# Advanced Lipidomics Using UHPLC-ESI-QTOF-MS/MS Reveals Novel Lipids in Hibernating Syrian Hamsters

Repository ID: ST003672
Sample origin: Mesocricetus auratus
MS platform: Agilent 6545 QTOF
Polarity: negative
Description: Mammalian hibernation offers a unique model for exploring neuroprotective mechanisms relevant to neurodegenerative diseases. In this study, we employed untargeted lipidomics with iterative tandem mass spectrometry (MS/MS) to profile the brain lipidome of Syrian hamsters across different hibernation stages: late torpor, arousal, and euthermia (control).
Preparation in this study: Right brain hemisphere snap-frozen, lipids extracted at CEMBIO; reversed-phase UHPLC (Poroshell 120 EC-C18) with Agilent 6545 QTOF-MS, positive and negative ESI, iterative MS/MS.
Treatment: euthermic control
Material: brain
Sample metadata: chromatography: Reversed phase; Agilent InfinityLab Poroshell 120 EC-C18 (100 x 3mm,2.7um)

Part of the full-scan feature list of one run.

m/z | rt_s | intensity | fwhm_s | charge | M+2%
298.283 | 257 | 1.0e3 | 5 | - | -
385.310 | 257 | 1.6e3 | 3 | - | -
403.264 | 257 | 1.2e3 | 42 | - | -
485.068 | 258 | 5.6e3 | 3 | 1 | -
329.046 | 258 | 1.3e3 | 4 | - | -
641.090 | 258 | 1.1e3 | 4 | 1 | 76
451.302 | 258 | 3.3e3 | 7 | - | -
116.928 | 258 | 2.6e3 | 191 | - | -
223.020 | 258 | 2.1e3 | 64 | - | -
438.276 | 258 | 1.9e3 | 5 | - | -
418.149 | 258 | 1.9e3 | 3 | - | -
183.004 | 258 | 1.2e3 | 14 | - | -
580.395 | 258 | 1.1e3 | 7 | 1 | -
345.014 | 258 | 1.1e3 | 27 | - | -
485.271 | 258 | 8.1e2 | 5 | - | -
799.011 | 258 | 7.8e2 | 47 | - | -
527.079 | 258 | 7.6e2 | 3 | - | -
466.309 | 259 | 3.9e3 | 107 | - | -
297.152 | 259 | 3.6e3 | 4 | 1 | -
293.177 | 259 | 3.3e3 | 7 | 1 | -
477.288 | 259 | 2.9e3 | 6 | 1 | -
593.019 | 259 | 2.7e3 | 104 | - | -
422.313 | 259 | 2.3e3 | 4 | - | -
743.601 | 259 | 1.8e3 | 3 | 1 | -
759.561 | 259 | 1.8e3 | 4 | 1 | -
457.225 | 259 | 1.3e3 | 4 | 1 | -
487.266 | 259 | 1.3e3 | 6 | 1 | -
493.352 | 259 | 1.1e3 | 3 | 1 | -
446.962 | 259 | 9.8e2 | 20 | - | -
683.582 | 259 | 8.9e2 | 3 | - | -
656.976 | 259 | 8.7e2 | 4 | - | -
139.007 | 259 | 7.9e2 | 4 | - | -
574.973 | 259 | 7.7e2 | 4 | - | -
424.310 | 259 | 4.5e3 | 4 | - | -
319.230 | 259 | 4.1e3 | 4 | 1 | -
402.307 | 259 | 3.4e3 | 4 | - | -
511.016 | 259 | 3.2e3 | 69 | 1 | -
439.270 | 259 | 2.8e3 | 6 | - | -
265.147 | 259 | 2.6e3 | 4 | 1 | -
722.598 | 259 | 2.5e3 | 3 | - | -
450.305 | 259 | 1.7e3 | 7 | - | -
715.609 | 259 | 1.7e3 | 4 | 1 | -
763.608 | 259 | 1.6e3 | 3 | 1 | -
427.017 | 259 | 1.3e3 | 9 | - | -
431.337 | 259 | 1.2e3 | 5 | - | -
675.021 | 259 | 1.2e3 | 9 | - | -
309.172 | 259 | 1.2e3 | 5 | - | -
461.271 | 259 | 9.1e2 | 3 | - | -
717.009 | 259 | 9.0e2 | 6 | - | -
471.002 | 259 | 8.6e2 | 12 | - | -
485.307 | 259 | 8.5e2 | 4 | - | -
469.306 | 260 | 3.0e3 | 10 | - | -
305.022 | 260 | 2.9e3 | 192 | - | -
429.013 | 260 | 2.2e3 | 17 | - | -
182.970 | 260 | 1.5e3 | 50 | - | -
418.216 | 260 | 1.4e3 | 3 | - | -
551.013 | 260 | 1.3e3 | 11 | - | -
508.355 | 260 | 9.2e2 | 10 | - | -
441.032 | 260 | 8.8e2 | 10 | - | -
528.964 | 260 | 8.4e2 | 17 | - | -
633.014 | 260 | 8.2e2 | 11 | - | -
553.005 | 260 | 8.1e2 | 9 | - | -
841.001 | 260 | 7.5e2 | 6 | - | -
387.025 | 260 | 4.1e3 | 193 | - | -
469.026 | 260 | 2.8e3 | 120 | - | -
142.019 | 260 | 1.1e3 | 20 | - | -
452.303 | 260 | 9.7e2 | 5 | - | -
407.281 | 261 | 4.2e3 | 65 | 1 | -
440.273 | 261 | 7.5e2 | 5 | - | -
534.356 | 261 | 1.7e3 | 4 | - | -
395.312 | 262 | 2.4e3 | 4 | - | -
430.980 | 262 | 7.7e2 | 8 | - | -
383.315 | 262 | 2.0e3 | 15 | 1 | -
460.329 | 263 | 3.8e3 | 39 | 1 | -
455.278 | 263 | 1.2e3 | 12 | 1 | 54
655.588 | 263 | 1.2e3 | 3 | - | -
421.295 | 263 | 1.5e3 | 6 | 1 | -
401.338 | 263 | 8.5e2 | 3 | - | -
419.294 | 264 | 2.5e3 | 2 | - | -
387.311 | 265 | 7.7e2 | 2 | - | -
405.287 | 265 | 7.6e2 | 8 | - | -
265.007 | 266 | 9.2e2 | 22 | - | -
204.939 | 267 | 7.9e2 | 5 | - | -
413.326 | 270 | 8.1e2 | 4 | - | -
514.323 | 270 | 7.4e2 | 13 | - | -
167.010 | 271 | 7.8e2 | 7 | - | -
347.010 | 272 | 3.2e3 | 198 | - | -
317.284 | 272 | 9.4e2 | 4 | - | -
1062.019 | 273 | 7.8e2 | 8 | 2 | -
431.337 | 273 | 3.3e3 | 4 | 1 | -
167.975 | 273 | 1.5e3 | 39 | - | -
469.353 | 275 | 1.4e3 | 3 | 1 | -
369.336 | 275 | 1.1e3 | 8 | 1 | -
629.398 | 275 | 9.4e2 | 3 | - | -
579.359 | 275 | 7.6e2 | 4 | - | -
543.383 | 275 | 3.2e3 | 4 | 1 | -
397.331 | 275 | 2.9e3 | 53 | 1 | -
517.297 | 275 | 1.3e3 | 18 | - | -
188.961 | 275 | 7.8e2 | 13 | - | -
606.378 | 276 | 8.9e2 | 4 | 1 | -
569.398 | 279 | 2.2e3 | 3 | 1 | -
349.311 | 280 | 1.6e3 | 5 | 1 | -
168.835 | 280 | 1.2e3 | 19 | - | -
228.938 | 280 | 2.3e3 | 40 | - | -
168.971 | 281 | 5.3e3 | 40 | - | -
439.320 | 282 | 1.2e3 | 26 | 1 | -
915.598 | 283 | 2.3e3 | 3 | 1 | 29
387.326 | 283 | 1.5e3 | 4 | 1 | -
146.966 | 283 | 2.7e3 | 37 | - | -
227.942 | 285 | 7.3e2 | 58 | - | -
414.358 | 285 | 1.7e3 | 4 | 1 | -
457.353 | 285 | 1.3e3 | 4 | 1 | -
364.958 | 286 | 7.5e2 | 41 | - | -
352.998 | 288 | 1.2e3 | 51 | - | -
393.299 | 288 | 1.1e3 | 3 | - | -
440.374 | 289 | 2.9e3 | 4 | 1 | -
1230.081 | 289 | 1.2e3 | 4 | 2 | -
942.005 | 289 | 9.6e2 | 169 | - | -
750.482 | 290 | 8.9e2 | 3 | 1 | -
1251.576 | 290 | 7.9e2 | 6 | 2 | -
501.316 | 291 | 7.6e2 | 4 | - | -
427.342 | 292 | 4.9e3 | 3 | 1 | -
411.347 | 292 | 2.3e3 | 56 | - | -
419.312 | 292 | 1.9e3 | 5 | 1 | -
1208.573 | 292 | 9.1e2 | 4 | 2 | -
1229.580 | 292 | 8.7e2 | 6 | - | -
435.294 | 293 | 9.1e2 | 4 | - | -
232.170 | 294 | 7.7e2 | 6 | - | -
916.471 | 295 | 1.1e3 | 4 | 2 | -
101.002 | 295 | 7.4e2 | 65 | - | -
865.502 | 297 | 3.9e3 | 3 | 1 | 25
383.352 | 297 | 2.0e3 | 14 | - | -
519.347 | 297 | 2.1e3 | 40 | 1 | -
1095.022 | 298 | 3.3e3 | 4 | 2 | -
1136.024 | 298 | 1.5e3 | 4 | 2 | -
1084.031 | 298 | 4.2e3 | 4 | 2 | -
1147.012 | 299 | 8.5e2 | 5 | 2 | -
471.368 | 300 | 2.5e3 | 4 | 1 | -
487.255 | 300 | 7.3e2 | 48 | - | -
471.279 | 301 | 1.8e3 | 94 | - | -
146.008 | 301 | 7.7e2 | 39 | - | -
469.293 | 301 | 1.8e3 | 5 | - | -
1138.004 | 301 | 8.0e2 | 5 | 1 | -
468.282 | 302 | 5.0e3 | 15 | - | -
1115.019 | 302 | 4.8e3 | 4 | 2 | -
1156.019 | 302 | 2.3e3 | 4 | 2 | -
1126.009 | 302 | 1.9e3 | 5 | 2 | -
1167.010 | 302 | 1.4e3 | 5 | 2 | -
522.276 | 302 | 8.7e2 | 48 | - | -
1197.017 | 302 | 8.7e2 | 4 | 2 | -
1178.006 | 302 | 7.8e2 | 4 | 2 | -
519.283 | 302 | 1.4e3 | 20 | - | -
1137.007 | 302 | 8.1e2 | 4 | 2 | -
841.501 | 303 | 1.5e3 | 3 | 1 | -
421.308 | 305 | 6.3e3 | 4 | 1 | 31
607.421 | 305 | 3.1e3 | 4 | 1 | -
158.974 | 305 | 1.4e3 | 104 | - | -
669.603 | 305 | 1.3e3 | 3 | 1 | -
641.571 | 305 | 1.0e3 | 4 | 1 | -
405.338 | 305 | 3.5e3 | 3 | 1 | -
188.960 | 307 | 7.6e2 | 48 | - | -
146.966 | 309 | 2.6e3 | 20 | - | -
185.945 | 309 | 9.0e2 | 18 | - | -
537.379 | 310 | 1.1e3 | 4 | 1 | -
551.010 | 310 | 1.1e3 | 8 | - | -
228.938 | 311 | 2.0e3 | 20 | - | -
397.367 | 312 | 7.5e2 | 7 | - | -
955.970 | 312 | 7.4e2 | 33 | - | -
306.995 | 312 | 8.5e2 | 22 | - | -
865.502 | 313 | 1.0e3 | 5 | 1 | -
1006.009 | 316 | 1.3e3 | 166 | - | -
855.501 | 316 | 1.2e3 | 5 | 1 | -
878.497 | 317 | 2.4e3 | 9 | 1 | 22
791.487 | 317 | 1.5e3 | 3 | 1 | -
497.384 | 319 | 1.4e3 | 5 | 1 | -
900.479 | 319 | 9.0e2 | 8 | - | -
102.964 | 320 | 1.2e3 | 20 | - | -
147.004 | 320 | 2.2e3 | 172 | - | -
905.517 | 321 | 2.5e3 | 4 | 1 | 17
841.502 | 321 | 1.5e3 | 5 | 1 | -
867.517 | 321 | 1.6e3 | 3 | 1 | -
938.484 | 322 | 3.2e3 | 4 | 2 | -
149.978 | 322 | 2.4e3 | 169 | - | -
949.476 | 322 | 1.4e3 | 4 | 2 | -
470.277 | 323 | 4.5e3 | 142 | - | -
521.274 | 324 | 2.6e3 | 92 | - | -
1051.974 | 324 | 1.5e3 | 10 | - | -
767.486 | 325 | 2.4e3 | 5 | 1 | 21
634.410 | 325 | 1.5e3 | 4 | - | -
919.485 | 325 | 1.4e3 | 9 | - | -
131.034 | 325 | 1.2e3 | 26 | - | -
854.497 | 325 | 9.1e2 | 10 | - | -
1081.481 | 325 | 7.4e2 | 3 | - | -
425.363 | 325 | 3.4e3 | 52 | - | -
571.415 | 325 | 2.4e3 | 4 | 1 | -
1542.850 | 325 | 1.7e3 | 5 | 1 | 45
657.430 | 325 | 1.4e3 | 3 | 1 | -
1062.466 | 325 | 1.3e3 | 8 | 2 | -
482.297 | 325 | 9.8e2 | 14 | - | -
999.481 | 326 | 3.0e3 | 10 | 2 | -
1040.481 | 326 | 1.5e3 | 10 | 2 | -
519.282 | 326 | 1.3e3 | 13 | 1 | -
800.935 | 326 | 9.5e2 | 6 | 2 | -
1063.465 | 326 | 7.5e2 | 10 | 2 | -
633.406 | 327 | 8.1e2 | 4 | - | -
169.086 | 327 | 7.6e2 | 20 | - | -
660.425 | 328 | 1.8e3 | 5 | 1 | -
426.366 | 328 | 1.2e3 | 43 | - | -
597.430 | 328 | 3.3e3 | 5 | 1 | -
881.517 | 328 | 1.5e3 | 4 | 1 | -
970.474 | 329 | 1.2e3 | 10 | - | -
711.422 | 329 | 7.8e2 | 5 | - | -
683.445 | 329 | 1.6e3 | 5 | 1 | -
145.050 | 329 | 8.7e2 | 13 | - | -
817.502 | 330 | 1.9e3 | 5 | 1 | -
1051.473 | 330 | 1.4e3 | 10 | 1 | -
981.464 | 330 | 8.5e2 | 4 | 1 | -
958.480 | 330 | 5.8e3 | 5 | 2 | -
1010.472 | 330 | 2.2e3 | 9 | 2 | -
969.471 | 330 | 2.1e3 | 10 | 2 | -
1021.463 | 330 | 1.1e3 | 5 | 2 | -
939.465 | 330 | 9.2e2 | 5 | 1 | -
117.019 | 331 | 9.3e2 | 18 | - | -
376.285 | 332 | 1.9e3 | 5 | 1 | -
1265.102 | 332 | 7.3e2 | 6 | 2 | -
1039.926 | 332 | 7.3e2 | 37 | - | -
820.523 | 333 | 2.8e3 | 5 | 1 | 29
459.367 | 333 | 1.3e3 | 5 | 1 | -
171.102 | 334 | 1.2e3 | 46 | - | -
485.384 | 337 | 1.8e3 | 4 | 1 | -
172.956 | 337 | 7.7e2 | 53 | - | -
228.938 | 337 | 1.8e3 | 26 | - | -
793.501 | 338 | 2.4e3 | 5 | 1 | -
734.913 | 339 | 2.3e3 | 5 | 2 | -
180.975 | 339 | 1.4e3 | 119 | - | -
176.949 | 339 | 1.1e3 | 32 | - | -
200.892 | 340 | 8.2e2 | 13 | - | -
775.915 | 340 | 7.8e2 | 5 | 2 | -
819.517 | 340 | 1.1e3 | 13 | - | -
101.002 | 340 | 7.5e2 | 50 | - | -
1119.555 | 342 | 8.4e2 | 4 | - | -
180.939 | 342 | 9.3e2 | 13 | - | -
439.320 | 343 | 1.1e3 | 16 | - | -
440.382 | 343 | 1.1e3 | 18 | - | -
715.973 | 344 | 1.8e3 | 169 | - | -
468.407 | 344 | 1.7e3 | 6 | 1 | -
941.003 | 344 | 4.8e3 | 170 | - | -
806.986 | 344 | 9.0e2 | 122 | - | -
1098.048 | 345 | 2.5e3 | 5 | 2 | -
1150.040 | 345 | 9.2e2 | 6 | 2 | -
1109.039 | 345 | 1.9e3 | 5 | 2 | -
886.532 | 346 | 7.7e2 | 5 | - | -
445.368 | 347 | 1.6e3 | 4 | - | -
446.371 | 347 | 8.6e2 | 4 | - | -
411.383 | 348 | 9.3e2 | 16 | - | -
439.378 | 348 | 2.6e3 | 50 | - | -
519.280 | 349 | 9.6e2 | 4 | - | -
717.008 | 349 | 9.0e2 | 50 | - | -
1045.523 | 349 | 9.0e2 | 4 | 1 | -
795.517 | 349 | 8.2e2 | 5 | 1 | -
1077.042 | 350 | 5.0e3 | 6 | 2 | -
1088.033 | 350 | 3.4e3 | 5 | 2 | -
963.520 | 350 | 1.4e3 | 5 | 1 | -
1170.034 | 350 | 8.3e2 | 7 | 2 | -
485.068 | 350 | 3.2e3 | 6 | - | -
1129.034 | 350 | 1.9e3 | 6 | 2 | -
1140.024 | 350 | 7.8e2 | 5 | 2 | -
487.064 | 351 | 1.6e3 | 6 | 1 | -
329.046 | 351 | 1.0e3 | 6 | - | -
557.108 | 351 | 8.3e2 | 6 | - | -
713.129 | 351 | 2.3e3 | 6 | 1 | 29
441.032 | 351 | 7.9e2 | 33 | - | -
486.070 | 352 | 8.7e2 | 7 | - | -
733.548 | 354 | 2.0e3 | 5 | 1 | 14
780.529 | 354 | 1.5e3 | 4 | 1 | 23
473.386 | 355 | 1.6e3 | 5 | 1 | -
188.960 | 355 | 9.0e2 | 10 | - | -
119.946 | 355 | 7.9e2 | 2 | - | -
551.011 | 356 | 1.1e3 | 45 | - | -
907.533 | 357 | 2.3e3 | 5 | 1 | 21
611.447 | 359 | 8.1e2 | 5 | 1 | -
168.835 | 359 | 1.3e3 | 18 | - | -
1103.526 | 360 | 2.3e3 | 5 | 1 | 24
1185.529 | 360 | 1.2e3 | 5 | 1 | 22
1021.523 | 360 | 4.4e3 | 5 | 1 | 22
417.332 | 360 | 3.6e3 | 6 | 1 | -
875.504 | 360 | 8.2e2 | 4 | 1 | -
1043.505 | 361 | 1.1e3 | 4 | 1 | -
391.357 | 361 | 1.8e3 | 5 | 1 | -
965.516 | 361 | 9.5e2 | 5 | - | -
869.532 | 361 | 8.6e2 | 5 | 1 | -
566.478 | 362 | 1.8e3 | 4 | 1 | -
158.938 | 362 | 1.0e3 | 64 | - | -
569.452 | 362 | 8.7e2 | 4 | - | -
792.529 | 362 | 7.9e2 | 6 | - | -
719.486 | 364 | 1.4e3 | 10 | 1 | -
915.597 | 366 | 1.0e3 | 4 | 1 | -
1129.541 | 366 | 1.7e3 | 6 | 1 | 25
806.543 | 366 | 1.6e3 | 9 | - | -
804.518 | 366 | 9.6e2 | 6 | 1 | -
991.530 | 367 | 9.1e2 | 7 | - | -
421.297 | 367 | 8.4e2 | 27 | - | -
987.516 | 367 | 7.8e2 | 7 | - | -
449.338 | 367 | 1.2e3 | 4 | 1 | -
451.329 | 367 | 1.2e3 | 20 | - | -
1211.544 | 367 | 1.0e3 | 6 | 1 | -
394.317 | 367 | 9.4e2 | 26 | - | -
1047.539 | 368 | 3.9e3 | 5 | 1 | 21
936.575 | 368 | 1.8e3 | 5 | 1 | 22
187.097 | 368 | 1.3e3 | 67 | - | -
759.564 | 368 | 1.3e3 | 5 | 1 | -
519.283 | 368 | 1.1e3 | 24 | - | -
807.546 | 368 | 8.2e2 | 7 | - | -
127.054 | 368 | 2.8e3 | 9 | - | -
115.920 | 368 | 1.8e3 | 74 | - | -
482.297 | 368 | 1.1e3 | 23 | - | -
126.057 | 368 | 8.8e2 | 9 | - | -
395.313 | 369 | 3.1e3 | 35 | 1 | -
101.933 | 369 | 2.4e3 | 177 | - | -
904.510 | 369 | 1.4e3 | 12 | 1 | 26
319.231 | 369 | 1.1e3 | 7 | - | -
1069.520 | 369 | 9.6e2 | 7 | 1 | -
582.368 | 369 | 9.1e2 | 71 | - | -
882.528 | 369 | 4.9e3 | 11 | - | -
468.282 | 369 | 4.5e3 | 19 | - | -
771.931 | 369 | 3.5e3 | 5 | 2 | -
1626.869 | 369 | 2.1e3 | 5 | 1 | 37
807.500 | 369 | 1.4e3 | 11 | - | -
986.513 | 369 | 7.7e2 | 12 | - | -
1566.848 | 370 | 1.7e3 | 6 | 1 | 47
594.455 | 370 | 1.3e3 | 7 | 1 | -
1648.851 | 370 | 1.0e3 | 5 | 1 | 50
828.479 | 370 | 9.1e2 | 11 | 1 | -
393.317 | 370 | 9.0e2 | 11 | - | -
801.942 | 370 | 5.2e3 | 6 | 2 | -
499.400 | 370 | 2.1e3 | 5 | 1 | -
132.923 | 370 | 9.5e2 | 28 | - | -
745.501 | 371 | 4.1e3 | 6 | 1 | 17
806.497 | 371 | 2.8e3 | 11 | - | -
171.065 | 371 | 1.7e3 | 28 | - | -
933.507 | 372 | 9.7e2 | 6 | - | -
851.505 | 372 | 1.8e3 | 5 | 1 | 29
154.947 | 374 | 1.1e3 | 17 | - | -
855.497 | 375 | 1.2e3 | 12 | 1 | -
188.959 | 375 | 7.8e2 | 7 | - | -
859.533 | 376 | 1.2e3 | 7 | 1 | -
936.496 | 376 | 1.2e3 | 13 | - | -
1018.498 | 376 | 7.5e2 | 14 | 1 | -
862.558 | 376 | 1.0e3 | 7 | 1 | -
854.494 | 377 | 2.7e3 | 12 | - | -
916.510 | 377 | 2.3e3 | 6 | 1 | 19
998.512 | 377 | 8.8e2 | 5 | 1 | -
963.491 | 377 | 9.7e2 | 7 | 2 | -
937.500 | 377 | 7.5e2 | 12 | 1 | -
952.500 | 378 | 1.9e3 | 6 | 2 | -
699.477 | 378 | 9.3e2 | 28 | - | -
904.541 | 381 | 2.4e3 | 6 | 1 | 26
877.520 | 381 | 1.2e3 | 7 | 1 | -
782.497 | 381 | 3.2e3 | 13 | 1 | -
912.574 | 381 | 2.6e3 | 6 | 1 | 24
986.542 | 381 | 9.4e2 | 5 | 1 | -
804.479 | 381 | 8.9e2 | 13 | 1 | -
994.578 | 382 | 7.5e2 | 5 | 1 | -
1013.498 | 382 | 9.9e2 | 7 | 2 | -
931.494 | 383 | 4.5e3 | 12 | 2 | -
942.486 | 383 | 2.5e3 | 6 | 2 | -
174.953 | 383 | 1.1e3 | 15 | - | -
120.039 | 383 | 1.1e3 | 101 | - | -
148.982 | 383 | 7.6e2 | 12 | - | -
779.591 | 384 | 9.9e2 | 6 | 1 | -
758.497 | 385 | 1.1e3 | 21 | - | -
760.492 | 385 | 3.4e3 | 5 | 1 | 19
842.495 | 385 | 8.9e2 | 5 | 1 | -
178.944 | 386 | 1.0e3 | 7 | - | -
453.394 | 387 | 2.4e3 | 43 | - | -
733.481 | 388 | 3.4e3 | 5 | 1 | 17
972.998 | 388 | 1.2e3 | 6 | 2 | -
771.517 | 389 | 2.9e3 | 7 | 1 | -
809.516 | 389 | 2.7e3 | 7 | - | -
379.357 | 389 | 1.9e3 | 6 | - | -
838.559 | 389 | 1.5e3 | 6 | 1 | -
831.498 | 389 | 8.5e2 | 14 | - | -
972.496 | 390 | 1.2e3 | 6 | 1 | -
454.398 | 390 | 9.6e2 | 41 | - | -
380.361 | 390 | 8.3e2 | 7 | - | -
830.494 | 391 | 1.5e3 | 13 | - | -
892.510 | 391 | 1.3e3 | 6 | 1 | -
974.511 | 391 | 7.7e2 | 6 | 1 | -
808.513 | 391 | 4.9e3 | 6 | - | -
774.535 | 391 | 1.1e3 | 7 | 1 | -
871.533 | 393 | 3.0e3 | 5 | 1 | 15
767.498 | 393 | 7.4e2 | 6 | - | -
659.465 | 394 | 1.0e3 | 6 | - | -
849.557 | 394 | 1.3e3 | 6 | 1 | -
599.446 | 394 | 9.0e2 | 7 | 1 | -
996.010 | 395 | 4.8e3 | 172 | - | -
160.934 | 395 | 9.1e2 | 17 | - | -
970.553 | 395 | 1.7e3 | 5 | 1 | 29
170.832 | 395 | 1.5e3 | 43 | - | -
102.931 | 395 | 9.6e2 | 11 | - | -
